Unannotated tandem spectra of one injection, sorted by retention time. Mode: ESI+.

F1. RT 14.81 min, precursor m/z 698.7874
ProductMz | Int.
239.054 | 11
311.203 | 6
367.169 | 4
375.085 | 5
383.086 | 3
385.117 | 44
386.150 | 14
431.244 | 3
439.209 | 3
464.116 | 5
465.058 | 4
466.233 | 5
499.226 | 3
501.215 | 100
502.228 | 28
515.240 | 7
517.253 | 6
519.266 | 54
520.220 | 18
533.225 | 6
534.016 | 4
563.408 | 5
587.356 | 4
627.369 | 3
635.422 | 5
652.292 | 3
653.258 | 53
653.550 | 5
653.889 | 4
654.117 | 6
654.358 | 18
678.833 | 3
680.501 | 3
682.592 | 4

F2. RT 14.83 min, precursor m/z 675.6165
ProductMz | Int.
319.088 | 6
335.100 | 9
335.990 | 6
337.000 | 4
388.968 | 6
391.025 | 5
392.033 | 5
393.087 | 6
417.057 | 6
419.004 | 10
433.091 | 3
489.111 | 5
501.125 | 6
502.227 | 4
533.235 | 5
541.248 | 9
542.295 | 6
543.261 | 6
544.286 | 6
545.299 | 5
560.276 | 4
563.256 | 6
584.371 | 5
585.372 | 11
586.404 | 6
611.562 | 6
615.393 | 4
617.440 | 4
655.445 | 15
656.482 | 5
657.490 | 5
673.502 | 100

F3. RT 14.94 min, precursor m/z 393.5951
ProductMz | Int.
170.974 | 5
196.966 | 4
199.009 | 9
211.106 | 6
213.000 | 4
215.076 | 4
225.027 | 4
249.020 | 3
251.051 | 10
253.028 | 4
265.119 | 4
267.039 | 16
268.038 | 100
269.036 | 43
270.080 | 5
283.111 | 3
290.983 | 3
309.060 | 4
335.154 | 20
336.066 | 4
375.149 | 5

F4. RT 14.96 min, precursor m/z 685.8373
ProductMz | Int.
214.022 | 27
245.017 | 7
248.985 | 10
266.928 | 96
278.801 | 14
283.051 | 10
308.805 | 29
341.022 | 21
389.208 | 16
430.084 | 40
455.115 | 28
515.210 | 100
534.396 | 22
547.365 | 82
653.428 | 53
659.303 | 34
666.772 | 19
669.459 | 37

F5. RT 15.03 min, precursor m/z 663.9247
ProductMz | Int.
495.161 | 37
496.139 | 20
551.228 | 92
552.233 | 38
607.328 | 100
608.297 | 29

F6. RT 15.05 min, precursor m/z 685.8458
ProductMz | Int.
235.210 | 28
272.736 | 9
282.240 | 18
389.105 | 3
409.241 | 33
498.087 | 21
664.451 | 75
664.783 | 30
665.616 | 100
666.178 | 14
667.471 | 35
680.647 | 79

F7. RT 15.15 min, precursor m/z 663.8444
ProductMz | Int.
495.159 | 31
496.160 | 18
551.241 | 90
552.211 | 34
607.318 | 100
608.310 | 26

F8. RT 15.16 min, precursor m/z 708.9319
ProductMz | Int.
551.231 | 7
552.196 | 4
607.368 | 34
608.331 | 16
663.397 | 100
664.371 | 34

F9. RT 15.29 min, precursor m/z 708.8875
ProductMz | Int.
551.294 | 4
552.295 | 6
607.379 | 43
608.331 | 19
663.413 | 100
664.370 | 35

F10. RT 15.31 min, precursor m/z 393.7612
ProductMz | Int.
133.094 | 4
147.020 | 8
154.982 | 4
172.998 | 5
182.980 | 7
185.063 | 9
187.171 | 4
195.001 | 8
199.032 | 10
211.032 | 8
215.108 | 4
225.016 | 12
227.032 | 7
236.978 | 6
239.033 | 6
241.078 | 6
250.987 | 10
253.066 | 5
255.024 | 6
265.106 | 5
267.044 | 22
268.051 | 100
269.080 | 54
271.012 | 5
283.015 | 6
293.055 | 28
297.028 | 6
305.131 | 6
307.101 | 11
311.057 | 28
323.069 | 7
325.109 | 7
335.094 | 14
337.276 | 6
375.147 | 6
377.156 | 53

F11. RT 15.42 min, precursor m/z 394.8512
ProductMz | Int.
121.113 | 10
145.067 | 19
155.053 | 11
157.131 | 9
159.052 | 8
169.057 | 11
171.054 | 14
173.074 | 22
185.079 | 9
187.044 | 25
189.053 | 12
195.061 | 11
197.010 | 11
199.022 | 20
211.069 | 28
212.980 | 19
225.051 | 12
227.045 | 24
228.112 | 11
237.074 | 21
241.013 | 17
251.063 | 36
253.050 | 24
267.064 | 27
268.057 | 89
269.048 | 56
271.019 | 15
293.090 | 33
307.151 | 14
311.072 | 48
323.135 | 8
325.211 | 8
335.142 | 26
337.136 | 29
375.105 | 10
377.134 | 100

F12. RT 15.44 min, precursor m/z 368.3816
ProductMz | Int.
106.959 | 26
130.160 | 99
172.114 | 6
184.053 | 8
200.990 | 11
214.865 | 8
217.053 | 24
225.897 | 20
227.053 | 13
228.084 | 9
228.928 | 14
242.896 | 6
256.189 | 11
267.054 | 14
296.240 | 4
312.221 | 100
313.168 | 16
324.150 | 10
338.241 | 12
349.026 | 17
350.899 | 38

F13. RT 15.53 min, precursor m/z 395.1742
ProductMz | Int.
133.030 | 11
171.106 | 12
173.099 | 17
194.981 | 17
199.060 | 10
209.023 | 11
211.061 | 14
213.104 | 18
225.078 | 11
227.019 | 17
228.045 | 13
229.119 | 17
230.872 | 12
237.003 | 12
241.085 | 15
243.018 | 20
251.095 | 36
251.964 | 16
254.125 | 10
255.162 | 13
267.020 | 38
268.035 | 93
269.076 | 83
271.128 | 29
293.036 | 48
297.066 | 12
307.071 | 35
311.117 | 100
312.107 | 29
325.070 | 45
335.210 | 22
337.135 | 23
338.091 | 10
348.940 | 11
377.171 | 99
378.071 | 31

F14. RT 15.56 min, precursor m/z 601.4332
ProductMz | Int.
233.005 | 5
269.151 | 5
290.954 | 4
318.809 | 3
319.110 | 28
320.062 | 7
334.866 | 3
343.043 | 3
349.018 | 100
349.993 | 13
372.015 | 4
377.112 | 21
393.151 | 5
415.082 | 33
415.954 | 3
417.140 | 7
459.212 | 12
471.087 | 6
483.242 | 4
488.028 | 4
495.209 | 4
532.390 | 7
541.438 | 3
543.317 | 5
545.367 | 12
556.393 | 3
557.300 | 6
570.179 | 5
581.308 | 10
583.341 | 13
584.264 | 5
599.417 | 29
599.556 | 6

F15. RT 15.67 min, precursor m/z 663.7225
ProductMz | Int.
489.240 | 5
495.134 | 31
496.150 | 13
549.209 | 6
551.229 | 98
552.215 | 24
607.315 | 100
608.294 | 28
643.389 | 7
645.484 | 4

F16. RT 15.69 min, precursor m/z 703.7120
ProductMz | Int.
262.928 | 5
284.969 | 7
375.146 | 6
388.951 | 81
389.972 | 19
391.118 | 8
392.074 | 9
419.030 | 49
420.035 | 15
448.238 | 5
475.227 | 7
503.163 | 10
531.213 | 10
549.212 | 15
569.282 | 100
570.284 | 20
571.326 | 7
577.409 | 5
591.428 | 6
615.293 | 13
625.491 | 5
655.398 | 7
656.341 | 7
673.430 | 14
674.395 | 10
682.026 | 8
682.527 | 10
683.329 | 49
683.990 | 5
684.424 | 15
685.410 | 42
686.429 | 32
697.475 | 15
698.419 | 12
699.030 | 7
701.414 | 23

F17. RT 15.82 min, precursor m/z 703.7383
ProductMz | Int.
293.866 | 16
311.209 | 14
318.165 | 26
322.991 | 15
332.959 | 18
385.022 | 22
388.984 | 47
390.917 | 20
401.962 | 20
415.929 | 15
419.032 | 100
489.115 | 19
503.082 | 75
506.116 | 15
518.259 | 25
519.994 | 24
532.165 | 15
569.314 | 45
571.239 | 15
575.318 | 27
575.526 | 15
584.298 | 38
589.303 | 15
603.366 | 19
641.382 | 25
642.397 | 17
645.476 | 23
656.261 | 34
666.553 | 18
683.210 | 18
683.466 | 16
684.243 | 37
685.183 | 17
685.372 | 24
693.334 | 22
701.367 | 28

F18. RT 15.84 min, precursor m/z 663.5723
ProductMz | Int.
335.976 | 4
405.092 | 4
489.264 | 4
491.228 | 4
495.134 | 32
496.112 | 15
533.207 | 5
549.257 | 9
551.247 | 94
552.215 | 30
575.379 | 4
607.323 | 100
608.316 | 24
643.390 | 4
644.442 | 4
645.377 | 5
646.410 | 4

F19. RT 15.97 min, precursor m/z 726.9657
ProductMz | Int.
413.246 | 6
543.311 | 6
545.370 | 3
547.361 | 5
561.302 | 11
663.567 | 7
664.521 | 4
680.786 | 4
681.446 | 100
681.739 | 5
682.324 | 38
719.334 | 4
720.459 | 8
721.414 | 5

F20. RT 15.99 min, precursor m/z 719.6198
ProductMz | Int.
311.086 | 15
379.742 | 25
393.986 | 33
405.125 | 21
433.129 | 15
461.179 | 17
497.110 | 53
501.271 | 16
519.772 | 18
549.454 | 15
573.308 | 19
577.442 | 22
589.357 | 20
591.994 | 26
592.370 | 20
599.327 | 84
600.400 | 28
603.523 | 20
605.366 | 19
617.363 | 100
618.475 | 35
622.179 | 26
622.442 | 23
633.381 | 15
645.376 | 27
650.772 | 26
659.424 | 17
671.508 | 16
672.372 | 33
680.178 | 23
683.470 | 17
688.344 | 37
700.464 | 33
711.116 | 15
715.460 | 17
716.536 | 18

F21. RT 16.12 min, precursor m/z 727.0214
ProductMz | Int.
413.156 | 6
447.069 | 3
543.197 | 3
547.289 | 3
561.280 | 12
663.335 | 5
680.941 | 9
681.406 | 100
682.371 | 32

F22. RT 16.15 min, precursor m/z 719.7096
ProductMz | Int.
280.900 | 14
292.856 | 13
319.194 | 15
337.091 | 23
374.987 | 13
404.976 | 10
406.148 | 11
429.073 | 9
445.152 | 9
461.047 | 10
463.995 | 13
473.190 | 25
477.160 | 14
505.389 | 12
547.301 | 31
548.342 | 21
577.316 | 12
578.516 | 9
587.393 | 12
589.342 | 100
590.236 | 16
594.336 | 9
599.351 | 34
600.611 | 10
603.325 | 13
617.245 | 9
627.181 | 11
631.523 | 9
645.309 | 9
671.316 | 9
672.183 | 14
672.359 | 24
673.317 | 55
674.264 | 10
701.515 | 58
702.525 | 24

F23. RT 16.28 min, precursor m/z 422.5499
ProductMz | Int.
134.059 | 17
148.019 | 10
296.116 | 4
322.099 | 6
323.075 | 3
336.099 | 100
337.101 | 29
338.102 | 4
350.111 | 9
351.125 | 5

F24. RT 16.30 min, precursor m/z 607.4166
ProductMz | Int.
243.023 | 5
255.075 | 8
269.135 | 12
270.179 | 6
272.053 | 7
322.117 | 4
323.088 | 10
350.116 | 3
393.897 | 6
421.002 | 3
433.105 | 9
436.944 | 6
439.217 | 7
440.038 | 5
447.243 | 7
475.099 | 4
495.126 | 100
496.041 | 12
496.222 | 13
529.024 | 4
533.366 | 6
545.137 | 7
545.460 | 5
551.235 | 88
552.203 | 14
561.381 | 8
571.522 | 5
573.304 | 4
576.775 | 4
587.452 | 5
588.204 | 7
589.393 | 7
589.837 | 4
590.385 | 3
591.234 | 7
605.341 | 32

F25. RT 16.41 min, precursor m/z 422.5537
ProductMz | Int.
134.096 | 7
148.055 | 12
296.062 | 4
322.132 | 10
323.155 | 4
336.107 | 100
337.094 | 32
350.093 | 9
351.111 | 9

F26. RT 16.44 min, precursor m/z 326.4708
ProductMz | Int.
183.929 | 3
186.142 | 100
187.113 | 14
263.241 | 5
270.241 | 4
289.116 | 6
307.022 | 5

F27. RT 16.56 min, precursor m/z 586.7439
ProductMz | Int.
474.176 | 75
475.165 | 30
530.293 | 100
531.223 | 28

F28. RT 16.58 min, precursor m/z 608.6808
ProductMz | Int.
185.111 | 9
227.157 | 42
283.960 | 44
309.147 | 22
321.052 | 27
324.052 | 18
327.146 | 21
355.005 | 64
393.177 | 42
419.241 | 98
433.054 | 43
434.178 | 24
437.020 | 15
449.053 | 100
453.239 | 17
459.929 | 46
465.960 | 31
495.272 | 37
504.209 | 22
505.147 | 13
519.204 | 9
520.209 | 29
545.398 | 36
551.175 | 57
552.240 | 12
560.334 | 27
561.125 | 83
563.334 | 17
573.335 | 46
576.022 | 26
588.178 | 40
588.439 | 6
590.487 | 9
591.306 | 25
592.550 | 8
606.802 | 46

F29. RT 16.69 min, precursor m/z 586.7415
ProductMz | Int.
371.085 | 7
474.179 | 77
475.205 | 22
530.240 | 100
531.242 | 26

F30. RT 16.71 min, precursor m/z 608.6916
ProductMz | Int.
301.740 | 17
309.033 | 25
313.116 | 18
353.229 | 40
354.199 | 49
354.876 | 100
363.115 | 23
383.178 | 29
406.086 | 27
434.110 | 29
435.151 | 19
438.155 | 25
444.897 | 25
448.084 | 18
468.147 | 25
477.060 | 20
478.241 | 20
482.068 | 28
491.316 | 48
519.277 | 25
545.496 | 36
551.132 | 83
563.260 | 36
573.299 | 17
578.759 | 23
580.022 | 20
580.279 | 22
587.827 | 20
588.290 | 34
589.311 | 22
589.488 | 32
590.500 | 26
591.101 | 26
606.307 | 37
606.475 | 18
606.687 | 25

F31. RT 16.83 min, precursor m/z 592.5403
ProductMz | Int.
255.134 | 4
309.148 | 5
311.986 | 4
312.151 | 4
312.867 | 4
336.106 | 100
336.874 | 5
337.138 | 13
346.835 | 3
348.182 | 3
378.209 | 3
446.940 | 3
461.080 | 4
545.148 | 4
569.272 | 6
573.294 | 17
574.468 | 35
575.470 | 19
590.312 | 3

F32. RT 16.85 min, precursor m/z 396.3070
ProductMz | Int.
130.106 | 68
240.951 | 4
251.014 | 3
269.085 | 11
271.118 | 5
284.239 | 5
285.261 | 4
293.094 | 7
307.030 | 6
311.062 | 26
312.125 | 5
325.078 | 7
340.204 | 100
341.244 | 25
376.667 | 9
377.148 | 23
378.156 | 11

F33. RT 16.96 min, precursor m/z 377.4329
ProductMz | Int.
155.062 | 3
157.031 | 7
171.070 | 4
183.047 | 14
184.072 | 4
185.047 | 6
195.044 | 5
197.033 | 8
199.035 | 7
209.005 | 5
211.032 | 7
213.002 | 7
222.965 | 4
225.046 | 4
227.061 | 6
236.999 | 5
239.026 | 4
240.980 | 4
251.036 | 40
252.078 | 10
253.039 | 18
254.081 | 6
265.118 | 6
269.150 | 6
279.095 | 7
283.085 | 20
284.063 | 5
291.049 | 5
293.055 | 100
294.115 | 18
295.108 | 5
297.058 | 9
307.076 | 20
311.117 | 4
321.092 | 4
335.111 | 7

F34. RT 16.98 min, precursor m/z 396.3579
ProductMz | Int.
130.136 | 29
158.991 | 4
164.991 | 7
199.044 | 7
215.115 | 4
225.178 | 4
226.987 | 6
237.068 | 8
240.984 | 18
250.975 | 24
251.990 | 5
254.053 | 4
255.002 | 5
267.241 | 4
269.080 | 9
283.209 | 4
293.078 | 25
293.976 | 11
297.116 | 5
307.007 | 10
308.147 | 4
309.144 | 7
311.098 | 61
312.002 | 13
313.084 | 11
323.178 | 5
324.053 | 4
337.056 | 14
340.115 | 16
341.288 | 8
349.147 | 4
352.134 | 5
377.139 | 100
378.201 | 28
379.081 | 20
394.459 | 4

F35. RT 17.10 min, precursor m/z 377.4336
ProductMz | Int.
155.011 | 3
157.053 | 5
159.078 | 3
171.017 | 9
182.958 | 6
183.130 | 3
195.057 | 4
197.046 | 13
199.065 | 8
209.034 | 5
210.952 | 4
212.016 | 3
212.984 | 5
222.997 | 3
225.133 | 5
227.060 | 9
237.051 | 6
239.104 | 6
241.171 | 3
251.023 | 34
252.068 | 9
253.120 | 17
256.071 | 4
265.024 | 3
269.112 | 6
279.049 | 5
281.039 | 5
283.070 | 17
293.092 | 100
294.041 | 20
295.089 | 3
297.107 | 10
298.184 | 3
307.115 | 20
311.125 | 7
335.131 | 4

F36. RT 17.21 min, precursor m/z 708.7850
ProductMz | Int.
377.141 | 23
378.158 | 5
393.137 | 6
551.249 | 4
552.306 | 5
607.318 | 49
608.330 | 26
663.405 | 100
664.395 | 40

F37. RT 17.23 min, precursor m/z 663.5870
ProductMz | Int.
336.014 | 4
495.105 | 31
496.107 | 16
549.263 | 6
551.234 | 100
552.206 | 32
579.321 | 5
607.295 | 94
608.330 | 19
643.510 | 3
653.960 | 3

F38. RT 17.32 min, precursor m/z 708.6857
ProductMz | Int.
377.146 | 23
390.150 | 3
393.145 | 9
551.248 | 4
552.289 | 6
607.271 | 37
608.300 | 28
663.356 | 100
663.837 | 4
664.383 | 42

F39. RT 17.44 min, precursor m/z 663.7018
ProductMz | Int.
425.077 | 3
495.105 | 37
496.115 | 19
549.171 | 8
550.279 | 5
551.217 | 100
552.271 | 26
562.334 | 4
581.103 | 4
607.279 | 89
608.327 | 33

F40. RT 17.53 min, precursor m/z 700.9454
ProductMz | Int.
282.162 | 7
646.574 | 5
664.628 | 14
665.595 | 9
680.577 | 6
682.645 | 100
683.665 | 43

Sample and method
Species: Fungi
Acquired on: amaZon X
Preparation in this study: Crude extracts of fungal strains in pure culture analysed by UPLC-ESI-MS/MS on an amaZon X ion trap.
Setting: root endosphere isolate
Material: crude extract of pure fungal culture
Method: UPLC-ESI-MS/MS, amaZon X
Study: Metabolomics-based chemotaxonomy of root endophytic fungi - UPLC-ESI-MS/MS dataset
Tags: Endophytes, Fungi
